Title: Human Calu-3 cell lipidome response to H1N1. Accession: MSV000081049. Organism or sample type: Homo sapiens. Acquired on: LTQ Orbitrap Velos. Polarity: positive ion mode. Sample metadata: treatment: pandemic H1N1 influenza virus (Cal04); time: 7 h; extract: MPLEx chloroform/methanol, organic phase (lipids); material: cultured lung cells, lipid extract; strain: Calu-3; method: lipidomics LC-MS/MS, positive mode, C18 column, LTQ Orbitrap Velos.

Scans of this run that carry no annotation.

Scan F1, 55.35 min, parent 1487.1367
693.5907 13
718.6320 96
719.6387 71
720.6317 37
732.6659 13
733.6449 13
766.5640 22
767.5895 40
768.6276 100
769.6062 33
782.6112 17
793.6047 14
794.6130 12
1427.2069 11

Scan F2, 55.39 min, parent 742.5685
184.0348 100
185.0324 3
502.4339 7
601.5562 59
682.6293 4
683.5254 14
684.4663 6

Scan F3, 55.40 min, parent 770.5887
184.0202 100
185.0852 28
186.0659 11
386.3451 4
505.2594 3
563.5669 2
629.5471 11
647.5851 7
711.6343 6
727.5048 60

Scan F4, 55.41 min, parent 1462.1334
692.7042 18
693.6050 16
718.5809 100
719.5912 52
720.5295 7
732.5940 14
742.6443 34
743.6080 39
744.6257 62
758.6611 11
768.6484 16
769.5632 22
901.6332 7
1402.0831 8

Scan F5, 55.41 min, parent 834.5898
184.0841 100
198.1139 11
494.6980 14
536.2673 8
551.3075 14
563.6138 14
609.4736 12
651.5004 31
652.6258 24
654.8712 31
747.5554 24
774.5394 13
775.5812 73
790.9844 15

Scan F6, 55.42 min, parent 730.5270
95.0845 4
109.1000 2
121.0997 3
124.9982 2
135.1150 3
146.9798 3
184.0708 100
251.2336 2
265.2487 3
266.2806 35
589.5105 25

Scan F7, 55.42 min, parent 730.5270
184.0491 4
266.2268 100
267.2625 9
268.2429 7
420.2219 3
489.1558 5
495.5286 3
533.7570 3
584.6938 4
585.6403 4
589.5770 3
605.4714 16
606.5299 36
607.4756 25

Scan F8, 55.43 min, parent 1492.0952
718.6310 88
719.6620 100
720.7337 23
732.6403 10
733.6519 12
734.6814 15
758.6946 13
772.6057 56
773.6313 71
774.6222 16
786.6090 13
787.6071 14
956.6865 8
1432.1959 8

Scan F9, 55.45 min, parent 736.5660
184.0126 100
185.0532 26
186.0404 5
497.4653 4
498.1779 4
612.5825 29
613.7145 3

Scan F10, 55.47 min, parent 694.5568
124.9983 4
184.0708 100
185.0744 26
186.0750 11

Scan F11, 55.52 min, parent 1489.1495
718.6117 42
719.6227 78
720.6210 56
721.5725 12
733.6766 12
744.6735 14
745.6316 10
768.6292 40
769.6250 100
770.6490 79
771.6610 17
783.6768 17
784.7179 11
953.7736 8

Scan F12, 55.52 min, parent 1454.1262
718.6332 91
719.6340 100
720.6099 15
732.6602 9
733.6964 12
734.6306 55
735.6167 56
736.6073 10
748.5989 11
749.6495 13
902.7419 4
917.8698 8
918.7078 10
1394.0265 9

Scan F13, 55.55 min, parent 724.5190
91.0532 13
93.0688 12
95.0845 15
105.0687 13
107.0843 10
119.0841 21
121.0997 13
129.0531 17
131.0839 10
133.0995 15
203.1767 23
266.2807 28
361.2694 100
364.2567 45

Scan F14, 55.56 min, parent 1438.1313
693.6287 2
718.6387 89
719.6505 100
720.6390 25
732.6143 14
733.6494 13
734.6388 6
745.7438 3
901.7593 8
902.7188 7
903.7461 3
1378.1309 6
1379.1993 2

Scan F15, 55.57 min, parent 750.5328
93.0689 7
95.0844 6
105.0688 6
119.0842 8
133.0995 7
184.0709 100
185.0746 16
186.0749 11
198.0867 8
354.2746 6
385.2697 6
386.2715 14
387.2783 13
609.5175 10

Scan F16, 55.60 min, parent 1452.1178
692.5797 3
718.5806 100
732.5812 10
734.5699 56
748.6031 13
760.6847 2
901.7418 4
917.5845 10
1393.0667 6

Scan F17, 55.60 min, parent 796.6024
184.0105 100
184.9962 29
185.9847 10
613.5209 3
655.4998 7
673.5673 2
737.5582 4
753.5265 26

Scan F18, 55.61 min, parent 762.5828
179.9321 7
184.0836 100
423.0972 10
478.2711 6
522.3600 7
639.4164 6
648.4103 4
665.6940 8
719.4982 4
739.5112 8

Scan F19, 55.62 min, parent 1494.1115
732.7664 3
734.5690 100
735.5923 7
748.6035 14
758.6021 5
759.6417 8
760.6622 96
761.6592 4
773.6143 3
774.6930 22
917.6375 6
943.8464 6
1435.1742 6

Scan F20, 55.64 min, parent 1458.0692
690.6062 50
691.8374 38
692.6455 43
693.6420 36
717.6650 41
740.8697 24
741.5499 74
742.6836 64
743.6028 37
766.7046 78
767.6375 44
768.7398 100
769.7777 49
901.7612 23

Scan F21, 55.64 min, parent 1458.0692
681.4783 20
690.6481 100
716.5471 38
719.6311 23
720.7875 43
721.6364 20
737.6332 33
738.7651 42
740.4131 29
742.5653 75
764.8691 18
766.5186 39
768.5961 99
783.0286 24

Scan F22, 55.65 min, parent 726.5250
91.0532 32
93.0689 25
95.0845 29
119.0842 42
121.0999 25
129.0531 30
203.1767 27
266.2805 34
267.2842 37
361.2693 50
362.2726 100
363.2751 60
364.2568 33
365.2606 48

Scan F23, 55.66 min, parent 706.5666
264.2902 6
266.3024 100
267.2587 17
268.3273 4
269.3013 2
420.4716 5
552.7668 2
553.9086 2

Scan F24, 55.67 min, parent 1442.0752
706.6878 53
707.6952 87
708.6703 17
718.5374 14
721.7382 48
734.5983 57
735.6206 100
736.6683 25
737.8362 17
748.6133 11
749.6464 23
838.5730 11
890.6742 23
918.9285 24

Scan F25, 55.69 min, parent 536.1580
147.0638 7
149.0430 72
167.0534 13
221.0815 15
223.0609 11
225.0399 7
239.0919 6
281.0477 94
299.0581 100
326.9618 11
341.0139 13
344.9723 31
359.0240 16
415.0319 39

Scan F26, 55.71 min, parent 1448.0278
364.3817 10
704.6484 50
705.3933 8
706.7144 53
718.3986 35
724.6086 7
730.6443 20
744.7441 100
758.8091 17
887.7977 7
927.7227 11
928.8851 15
947.0370 8
1389.3322 9

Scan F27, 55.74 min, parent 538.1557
149.0430 100
151.0396 28
167.0533 17
221.0815 17
223.0623 15
281.0476 72
282.0479 32
283.0446 78
299.0580 74
300.0587 36
301.0552 92
346.9697 35
361.0221 18
417.0296 56

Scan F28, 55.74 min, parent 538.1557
281.0471 9
282.0385 4
283.0312 11
505.1080 40
520.1887 4
521.1616 100

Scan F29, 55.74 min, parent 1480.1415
718.6511 91
719.6449 100
720.6263 18
734.6599 17
735.6799 16
744.6995 26
745.6693 30
760.6708 56
761.6285 64
762.6194 16
774.6345 11
775.6467 15
944.7556 10
1420.1429 10

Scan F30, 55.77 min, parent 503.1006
147.0637 10
149.0429 100
167.0533 18
221.0813 21
225.0408 3
239.0917 7
281.0473 57
299.0578 56
326.9615 17
341.0137 11
344.9717 48
359.0233 14
415.0320 19

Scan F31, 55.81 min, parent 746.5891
183.9930 100
184.9697 20
186.0054 8
605.5823 5
623.5400 2
703.5082 33

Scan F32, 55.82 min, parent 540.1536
149.0428 80
151.0396 61
281.0468 25
282.0479 26
283.0446 79
284.0450 30
285.0413 39
299.0578 28
300.0580 26
301.0552 100
302.0556 37
303.0525 41
348.9665 25
419.0272 68

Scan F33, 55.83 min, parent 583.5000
91.0531 48
93.0689 75
95.0845 92
97.0639 46
97.1002 34
105.0686 30
107.0844 43
109.0997 33
119.0843 29
121.0998 63
131.0838 18
133.0992 25
135.1152 36
279.2648 100

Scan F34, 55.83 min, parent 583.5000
257.2406 88
267.2505 100
287.2126 40
304.9836 52
349.3615 35
361.2888 43
491.5999 79
539.3611 79
565.6639 58

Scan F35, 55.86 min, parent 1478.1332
718.6422 100
719.6406 30
732.6495 12
733.6978 4
734.6318 9
735.6642 4
744.6620 16
745.6658 6
760.6351 71
761.6195 25
774.6735 15
775.6561 5
943.6724 11
1419.1235 5

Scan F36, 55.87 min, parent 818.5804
184.0681 94
352.2404 5
354.3662 7
457.5434 4
553.3981 4
613.5903 3
635.7214 2
755.7867 2
758.6987 15
759.6138 100
760.7548 5

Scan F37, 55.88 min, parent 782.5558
146.9799 100
184.0708 11
265.2498 2
441.2329 2
467.2472 4
577.5114 40
599.4926 67
723.4828 21
782.5557 7

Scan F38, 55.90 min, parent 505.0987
149.0428 100
150.0415 11
151.0395 38
167.0526 12
281.0472 34
282.0473 15
283.0442 45
299.0575 36
300.0577 15
301.0561 40
344.9698 19
346.9688 36
361.0222 19
417.0289 57

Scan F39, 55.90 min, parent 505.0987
221.0506 19
223.0716 18
281.1074 84
282.1021 55
283.0274 100
299.1472 4
301.1038 5
308.9377 4
340.9632 8
342.1423 13
343.0779 30
415.1136 13
416.0918 10
417.0317 99

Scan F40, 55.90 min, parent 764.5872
124.9981 3
184.0708 100
185.0744 42
186.0750 42
187.0788 9

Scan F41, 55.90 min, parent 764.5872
184.0043 100
185.0191 47
186.1018 35
187.0976 20
188.1967 3
345.2473 4
490.5031 5
507.2268 2
508.4258 3
623.6797 4
641.6160 3
705.5811 33
721.4255 3
722.5304 3

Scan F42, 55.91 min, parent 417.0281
151.9034 6
177.1037 5
192.7670 5
218.0555 5
285.1704 4
309.2739 5
323.7742 6
328.9590 26
344.9721 10
345.9755 12
346.9695 100
347.9675 9
417.0241 5

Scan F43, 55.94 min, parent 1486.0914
692.8137 7
718.6513 100
719.5502 6
732.6169 12
742.7776 13
744.6745 27
760.5430 18
761.6520 41
762.6727 37
767.8155 18
768.7124 86
782.6681 18
794.8114 32
827.9154 6

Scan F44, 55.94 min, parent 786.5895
184.0308 100
423.3156 6
522.5186 5
663.5934 9
727.4609 13
729.9329 10
752.2844 12

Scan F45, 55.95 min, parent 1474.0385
680.5477 20
706.5146 100
707.4489 11
718.6409 21
723.7195 31
730.5641 21
744.7228 33
745.6405 31
750.6060 5
756.7132 11
768.7358 81
769.5049 7
782.5344 7
886.6586 14

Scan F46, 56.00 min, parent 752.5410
91.0531 26
93.0687 22
95.0844 30
105.0686 19
119.0840 32
133.0995 18
266.2806 19
361.2702 18
362.2720 37
363.2757 22
365.2597 25
387.2839 48
388.2877 100
389.2907 73

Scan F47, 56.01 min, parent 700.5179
93.0687 7
95.0844 26
97.1000 8
107.0842 7
109.0998 15
121.0996 10
123.1153 10
133.0993 7
135.1149 8
147.1148 5
266.2805 35
311.2541 13
337.2693 100
364.2564 18

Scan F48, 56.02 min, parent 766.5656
183.9992 30
526.3398 3
561.5978 2
583.5671 3
625.6427 15
668.6426 2
707.5364 100
708.5378 3

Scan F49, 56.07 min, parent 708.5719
124.9983 6
184.0708 100
185.0743 26
186.0750 11
266.2804 5
267.2837 4

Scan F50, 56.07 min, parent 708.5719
184.1221 42
185.1648 16
266.2380 17
268.3052 6
327.2686 2
511.8046 2
562.6368 100
583.6608 13
584.5704 98
664.7261 5

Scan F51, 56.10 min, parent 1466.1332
704.9395 3
705.7407 8
706.6093 100
719.6470 3
720.6341 14
760.6473 66
761.6357 5
774.6636 20
889.6522 2
943.6991 11
1407.1240 5

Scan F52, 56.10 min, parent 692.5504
184.0939 100
351.2432 3
352.1438 17
482.5215 5
551.6207 29
676.6990 10

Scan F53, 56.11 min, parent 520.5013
252.2655 13
256.2604 2
264.2652 100
282.2755 21

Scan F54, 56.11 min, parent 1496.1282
734.6426 78
735.6291 87
736.6913 20
748.6489 12
749.7051 10
760.6341 76
761.6130 100
762.5660 13
775.6788 15
776.7269 6
918.7003 7
943.8275 7
944.8275 7
1436.1825 11

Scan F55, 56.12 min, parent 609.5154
145.0525 6
201.1921 9
225.1719 7
245.2502 6
269.1903 12
271.2020 6
279.1978 100
281.2321 7
287.2580 7
305.3164 33
357.2666 5
517.6516 15
535.6628 7
591.6666 39

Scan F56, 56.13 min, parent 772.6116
184.0434 54
185.1098 8
186.1775 2
386.3104 4
412.3780 9
532.4323 2
609.5468 2
631.4996 16
632.5736 2
649.6165 6
712.8817 2
729.5717 100
730.5906 2

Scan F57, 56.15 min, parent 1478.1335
716.6700 3
717.8524 5
718.6245 100
732.6810 12
734.6543 3
744.7853 7
760.6343 65
761.5957 4
770.6421 3
771.6902 3
774.6378 15
901.8417 3
943.7349 8
1419.2793 6

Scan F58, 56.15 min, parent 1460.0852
104.1058 12
154.1383 5
184.0706 100
308.0609 24
333.3886 5
426.8020 5
489.9811 5
698.5343 5
899.0420 5
1033.8636 5
1182.0762 5
1185.2045 8
1298.5542 9
1438.2819 5

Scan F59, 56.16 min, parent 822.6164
183.9977 100
185.0617 26
186.0860 9
566.2966 3
637.7047 3
639.5923 23
763.5370 7

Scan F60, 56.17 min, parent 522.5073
184.0706 2
252.2654 7
253.2689 13
254.2719 6
257.2639 2
264.2654 53
265.2689 100
266.2722 53
282.2757 10
283.2791 20
284.2823 12
504.4973 4
522.5082 3

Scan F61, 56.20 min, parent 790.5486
146.9798 19
184.0706 100
185.0741 20
186.0747 17
366.8488 3
420.1851 3
475.6924 3
484.7126 3
585.5159 10
607.4951 23
625.8770 3
649.4963 5
731.4871 33
743.5807 3

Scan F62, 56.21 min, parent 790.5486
550.5583 9
605.6772 12
692.7511 6
731.6532 100
733.0225 4
773.5618 12

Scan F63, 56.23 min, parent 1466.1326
706.6385 87
707.6350 100
708.6371 22
720.6215 11
721.7327 12
734.7795 5
760.6979 65
761.6505 75
762.6882 14
774.7841 14
775.6895 12
943.8119 8
944.7592 15
1408.2213 6

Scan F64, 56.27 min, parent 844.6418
502.6716 24
598.7265 8
707.3871 8
785.6757 100
826.3883 7
830.2240 17

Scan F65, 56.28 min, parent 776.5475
91.0532 7
93.0687 9
95.0844 13
107.0840 7
119.0840 8
121.0996 7
131.0840 7
133.0996 7
184.0707 88
185.0746 7
198.0861 9
292.2957 18
387.2843 100
390.2717 21

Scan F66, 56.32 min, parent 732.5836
184.1188 42
266.2744 53
292.2695 57
446.3373 9
494.4069 8
514.1130 6
568.4063 11
586.5785 24
587.6503 20
596.4581 14
607.6523 39
608.6210 100
609.4835 27
714.6428 8

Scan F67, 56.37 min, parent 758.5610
184.0636 25
205.1083 3
292.2352 100
293.2253 5
294.3002 8
295.2564 3
372.4367 5
446.3897 8
516.3091 7
596.7118 3
598.5295 3
634.4351 32
715.9318 3
740.8700 10

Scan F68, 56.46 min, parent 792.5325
183.9622 14
651.5441 100
733.6138 12

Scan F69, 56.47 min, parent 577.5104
95.0844 70
97.1000 33
107.0842 9
109.0998 53
111.1155 15
121.0996 29
123.1153 24
135.1150 29
137.1306 10
149.1304 14
239.2335 15
247.2384 11
265.2489 23
577.5106 100

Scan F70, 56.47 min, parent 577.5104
135.0618 6
136.1725 6
149.1190 5
177.0410 3
187.1881 13
237.0527 8
239.1451 66
247.1891 5
248.2868 7
265.2795 100
266.1914 7
449.4437 8
503.4851 16
521.6940 6

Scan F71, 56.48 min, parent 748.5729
178.0089 6
184.0186 26
185.0770 4
306.1998 7
311.2689 17
494.7704 13
603.3650 3
625.5859 100
626.5269 7
733.9135 10

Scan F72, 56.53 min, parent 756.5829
184.1176 14
435.3486 7
437.2669 10
489.1813 6
500.6954 8
611.9111 13
632.6110 72
633.6836 100
696.6752 7
697.6188 11
698.5851 10
712.3463 8
714.0652 9
738.5526 12

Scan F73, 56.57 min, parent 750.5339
91.0532 14
93.0688 16
95.0845 18
119.0841 19
121.0997 15
133.0995 16
184.0709 89
185.0745 17
203.1768 19
292.2963 17
361.2694 86
364.2566 22
387.2848 100
390.2721 37

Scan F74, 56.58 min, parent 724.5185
91.0532 18
93.0688 14
95.0844 19
105.0686 16
107.0843 14
119.0841 25
121.0997 16
129.0530 20
131.0839 12
133.0995 19
203.1767 27
266.2806 36
361.2693 100
364.2567 50

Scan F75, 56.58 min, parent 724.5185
361.3977 15
364.1962 8
518.6221 4
541.4922 10
578.6267 12
599.5440 12
600.6588 100
663.6437 6
669.0774 10
680.9121 21
706.1573 16

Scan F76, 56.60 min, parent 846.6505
184.1263 83
235.0938 24
310.3757 12
564.2425 39
576.3030 17
612.5601 12
661.6819 49
663.6957 12
679.5525 17
687.7152 16
705.9208 24
787.0769 14
787.7114 100
828.7322 28

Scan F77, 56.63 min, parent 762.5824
184.0150 100
184.9754 30
185.9947 10
378.2429 32
385.2847 11
744.7083 6

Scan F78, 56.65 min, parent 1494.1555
706.7425 82
707.6550 58
732.6317 98
733.6307 100
734.6989 27
760.6389 67
761.7183 59
762.6064 11
774.6908 18
775.6958 15
786.7349 33
787.6494 41
801.6613 12
943.7627 11

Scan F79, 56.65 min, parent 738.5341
91.0533 20
93.0689 16
95.0845 21
105.0687 17
107.0843 15
119.0842 27
121.0998 19
129.0531 23
133.0996 19
184.0710 26
203.1767 26
280.2966 36
361.2696 100
378.2723 52

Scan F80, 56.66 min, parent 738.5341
378.6954 82
472.4566 23
614.8843 100

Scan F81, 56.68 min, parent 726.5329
95.0845 6
109.0999 4
121.0997 3
123.1153 2
133.0995 2
263.2335 2
292.2961 7
337.2695 100
339.2849 13
361.2687 3
362.2723 5
363.2818 6
390.2722 17
585.5162 4

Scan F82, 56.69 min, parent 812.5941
184.0190 100
185.0285 28
185.9870 6
207.9535 11
528.3958 3
605.5511 11
627.6273 20
629.6609 5
632.7720 3
714.5907 11
725.5850 11
752.8314 5
753.6464 13
794.6234 4

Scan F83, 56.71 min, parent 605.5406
93.0688 18
95.0844 100
97.1001 51
107.0843 16
109.0999 67
111.1155 29
121.0996 48
123.1153 30
135.1151 44
137.1307 14
149.1305 20
247.2388 14
265.2492 26
605.5408 75

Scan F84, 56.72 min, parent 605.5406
135.0401 8
149.0517 6
247.2062 19
248.1862 9
249.1927 7
265.2032 100
266.2091 48
267.2263 32
321.2897 22
322.2663 16
323.2682 8
530.5424 13
531.5362 22
549.4194 14

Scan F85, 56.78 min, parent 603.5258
93.0688 10
95.0844 51
97.1001 29
107.0843 11
109.0999 37
111.1155 17
121.0997 36
123.1153 15
135.1151 37
149.1305 19
163.1460 8
247.2387 18
265.2492 43
603.5264 100

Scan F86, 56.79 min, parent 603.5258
135.1001 5
149.1031 5
151.1264 2
153.0696 2
163.0364 3
247.1989 23
265.2119 100
266.3127 3
321.3504 17
339.3028 3
529.4776 18
530.5226 3
547.5990 3

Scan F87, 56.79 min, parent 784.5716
184.0494 15
312.1150 2
499.4937 17
528.3020 12
577.6945 8
601.7607 20
643.5342 11
725.5295 100
741.7397 6

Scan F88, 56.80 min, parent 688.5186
95.0845 5
97.1000 3
109.0999 3
121.0997 5
135.1151 5
149.1305 3
251.2338 3
252.2654 3
266.2808 7
311.2543 7
325.2698 100
339.2849 38
350.2411 6
364.2566 16

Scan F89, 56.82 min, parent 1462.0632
691.7759 7
706.7142 10
718.6376 45
730.6132 8
732.5577 19
744.6573 100
745.5664 11
756.5682 7
758.9221 12
769.6700 8
770.7380 8
771.8158 7
901.6857 11
943.8616 9

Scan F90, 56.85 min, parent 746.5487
184.0708 100
185.0744 14
186.0752 4
605.5328 10

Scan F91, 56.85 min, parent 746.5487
183.9982 33
185.0086 5
603.5888 9
604.6111 19
605.5758 100
